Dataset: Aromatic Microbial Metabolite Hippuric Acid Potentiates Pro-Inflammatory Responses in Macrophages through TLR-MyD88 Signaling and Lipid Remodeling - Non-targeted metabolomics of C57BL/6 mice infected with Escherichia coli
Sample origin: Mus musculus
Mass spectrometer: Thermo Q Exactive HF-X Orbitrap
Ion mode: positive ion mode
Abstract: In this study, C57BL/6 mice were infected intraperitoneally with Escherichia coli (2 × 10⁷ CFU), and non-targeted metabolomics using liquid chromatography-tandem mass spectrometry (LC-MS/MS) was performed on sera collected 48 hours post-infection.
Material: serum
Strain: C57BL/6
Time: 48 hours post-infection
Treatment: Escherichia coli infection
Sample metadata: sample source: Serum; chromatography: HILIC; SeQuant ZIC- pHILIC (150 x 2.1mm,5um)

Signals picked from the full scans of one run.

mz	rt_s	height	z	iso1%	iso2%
58.0654	450	3.4e5	-	-	-
616.1777	451	4.7e6	-	-	-
148.0971	451	3.7e6	1	5	-
116.0806	451	1.8e6	-	-	-
304.1394	451	6.3e5	-	-	-
117.0913	451	3.8e5	-	-	-
187.1081	451	3.4e5	-	-	-
271.1656	451	2.9e5	-	-	-
230.1585	453	5.9e5	-	-	-
107.0706	453	4.5e5	-	-	-
343.1617	453	3.8e5	-	-	-
230.0429	453	3.6e5	-	-	-
141.9995	453	3.0e5	-	-	-
114.0917	454	6.4e6	-	-	-
190.1442	454	4.3e6	1	9	-
232.1183	454	5.7e5	-	-	-
248.1133	454	3.0e5	-	-	-
214.1078	454	2.9e5	-	-	-
540.2727	455	6.4e5	1	30	-
213.0162	455	5.0e5	-	-	-
164.9952	455	2.9e5	-	-	-
152.0708	455	2.9e5	-	-	-
130.1594	456	6.5e6	1	8	-
163.1161	456	5.5e6	-	-	-
88.0759	456	5.1e6	-	-	-
100.0760	456	2.7e6	-	-	-
128.0709	456	8.4e5	-	-	-
202.0715	456	7.1e5	-	-	-
111.0556	456	5.3e5	-	-	-
97.0763	456	3.0e5	-	-	-
192.0659	457	3.1e6	1	12	-
171.0900	457	1.0e6	-	-	-
245.1072	457	7.5e5	1	27	-
96.0685	457	6.8e5	-	-	-
109.0763	457	5.8e5	-	-	-
253.0823	457	4.6e5	-	-	-
169.0613	457	4.2e5	-	-	-
317.0983	457	3.9e5	-	-	-
280.2640	457	3.5e5	-	-	-
158.1179	457	3.2e5	-	-	-
367.0754	457	2.9e5	-	-	-
126.1029	458	1.1e6	-	-	-
345.0934	458	8.4e5	1	18	-
146.0604	458	8.0e5	-	-	-
423.1834	458	4.1e5	-	-	-
540.7739	458	3.5e5	-	-	-
229.1440	458	3.0e5	-	-	-
189.0874	459	3.1e6	-	-	-
166.0867	459	2.3e6	-	-	-
162.1086	459	2.2e6	-	-	-
130.0502	459	2.2e6	-	-	-
143.0819	459	1.8e6	-	-	-
86.0967	459	1.8e6	-	-	-
114.0666	459	1.4e6	-	-	-
332.1707	459	1.1e6	-	-	-
150.0587	459	1.1e6	-	-	-
198.0881	459	9.9e5	-	-	-
153.0662	459	8.3e5	-	-	-
147.0768	459	7.4e5	-	-	-
163.1098	459	7.2e5	-	-	-
156.0725	459	6.8e5	-	-	-
120.0811	459	6.4e5	-	-	-
139.1195	459	5.7e5	-	-	-
162.0766	459	4.6e5	-	-	-
332.1457	459	3.9e5	-	-	-
131.0900	459	3.2e5	-	-	-
120.0908	459	3.1e5	-	-	-
162.0939	459	2.9e5	-	-	-
169.0361	461	6.9e6	1	5	-
162.1064	461	9.4e5	-	-	-
191.0581	461	6.7e5	-	-	-
191.0181	461	4.5e5	-	-	-
125.1077	461	2.9e5	-	-	-
88.0760	462	5.1e6	-	-	-
205.1188	462	3.7e6	1	11	-
171.1747	462	2.5e6	-	-	-
84.0810	462	2.5e6	-	-	-
257.1612	462	1.3e6	2	23	-
378.1399	462	1.1e6	1	17	-
167.0708	462	3.9e5	-	-	-
383.0955	462	3.0e5	-	-	-
114.0917	463	7.0e6	-	-	-
171.1776	463	1.2e6	-	-	-
162.1205	463	9.1e5	-	-	-
126.0917	463	6.9e5	-	-	-
162.1259	463	6.1e5	-	-	-
337.0642	463	5.5e5	-	-	-
212.0702	463	4.8e5	-	-	-
129.0913	463	3.8e5	-	-	-
402.1058	463	3.2e5	-	-	-
169.1228	463	3.2e5	-	-	-
215.1030	463	2.9e5	-	-	-
171.1736	464	5.0e6	-	-	-
162.1168	464	3.6e6	1	14	75
212.0990	464	2.6e6	-	-	-
172.1665	464	1.9e6	-	-	-
111.1482	464	1.9e6	-	-	-
171.1514	464	1.7e6	-	-	-
162.0961	464	1.4e6	-	-	-
171.1545	464	6.6e5	-	-	-
315.0827	464	3.7e5	-	-	-
203.0530	464	3.6e5	-	-	-
162.1083	465	3.4e6	1	16	-
171.1867	465	1.6e6	-	-	-
162.1286	465	1.3e6	-	-	-
111.1171	465	5.9e5	-	-	-
170.5200	465	5.4e5	-	-	-
171.8224	465	5.4e5	-	-	-
269.1113	465	4.8e5	-	-	-
162.7148	465	3.9e5	-	-	-
170.1632	466	4.8e6	-	-	-
334.1865	466	2.8e6	1	19	-
103.0393	466	2.0e6	-	-	-
85.0287	466	7.2e5	-	-	-
160.1289	466	3.4e5	-	-	-
182.0919	466	3.0e5	-	-	-
332.1860	466	3.0e5	-	-	-
114.0917	467	6.6e6	-	-	-
172.1666	467	2.4e6	-	-	-
102.0917	467	1.4e6	-	-	-
250.0749	467	6.9e5	-	-	-
64.1029	467	6.3e5	-	-	-
247.0582	467	5.9e5	-	-	-
228.1962	467	4.7e5	-	-	-
252.0904	467	3.2e5	-	-	-
133.0611	468	7.6e5	-	-	-
275.1353	468	7.4e5	-	-	-
84.0447	468	4.0e5	-	-	-
174.1130	468	3.7e5	-	-	-
212.1130	468	2.9e5	-	-	-
224.1286	470	5.1e6	1	14	-
145.1000	470	4.3e6	-	-	-
130.0679	470	1.7e6	-	-	-
204.1235	470	1.2e6	-	-	-
375.1492	470	9.1e5	-	-	-
171.1812	470	7.2e5	-	-	-
230.1028	470	7.1e5	-	-	-
171.1835	470	7.0e5	-	-	-
189.0874	470	6.8e5	-	-	-
161.1306	470	3.3e5	-	-	-
173.1369	470	3.2e5	-	-	-
234.1090	470	3.1e5	-	-	-
614.1822	470	3.0e5	-	-	-
277.1997	470	2.9e5	-	-	-
174.0852	471	5.0e6	-	-	-
91.0545	471	4.0e6	-	-	-
217.1075	471	3.1e6	-	-	-
58.0653	471	9.0e5	-	-	-
215.0946	471	7.3e5	-	-	-
204.0636	471	6.9e5	-	-	-
393.1696	471	6.9e5	-	-	-
316.1145	471	5.9e5	-	-	-
162.1036	471	5.6e5	-	-	-
214.1023	471	4.4e5	-	-	-
219.1342	471	3.5e5	-	-	-
212.0787	471	3.4e5	-	-	-
157.1228	471	3.0e5	-	-	-
212.1097	471	2.9e5	-	-	-
103.0546	471	2.8e5	-	-	-
161.0925	472	5.8e6	-	-	-
153.1588	472	4.5e6	-	-	-
95.0494	472	1.5e6	-	-	-
250.0514	472	8.5e5	-	-	-
101.0600	472	7.8e5	-	-	-
363.1556	472	5.3e5	-	-	-
137.0601	472	4.8e5	-	-	-
109.0651	472	3.4e5	-	-	-
212.0771	472	3.1e5	-	-	-
129.0657	472	2.9e5	-	-	-
119.0495	473	4.0e6	1	8	-
147.0444	473	3.6e6	1	10	-
191.1055	473	2.7e6	-	-	-
127.0764	473	1.1e6	-	-	-
111.0556	473	4.8e5	-	-	-
84.0811	473	4.4e5	-	-	-
236.0734	473	3.8e5	-	-	-
174.0765	473	3.7e5	-	-	-
144.0967	473	3.7e5	-	-	-
205.0864	473	3.1e5	-	-	-
87.0444	473	2.9e5	-	-	-
142.0866	473	2.8e5	-	-	-
145.1000	474	6.1e6	-	-	-
135.1019	474	5.7e6	1	9	-
91.0545	474	4.3e6	1	7	-
130.0679	474	2.9e6	-	-	-
148.0972	474	1.5e6	-	-	-
156.0744	474	1.3e6	-	-	-
124.0972	474	1.1e6	-	-	-
90.0916	474	1.0e6	-	-	-
344.0915	474	8.3e5	-	-	-
98.0780	474	7.9e5	-	-	-
121.0651	474	7.8e5	-	-	-
183.0788	474	5.2e5	-	-	-
260.0591	474	4.3e5	-	-	-
373.1829	474	3.5e5	-	-	-
215.1648	474	3.1e5	-	-	-
162.0766	475	1.1e6	-	-	-
156.0748	475	9.8e5	-	-	-
357.2137	475	8.9e5	-	-	-
118.0655	475	7.0e5	-	-	-
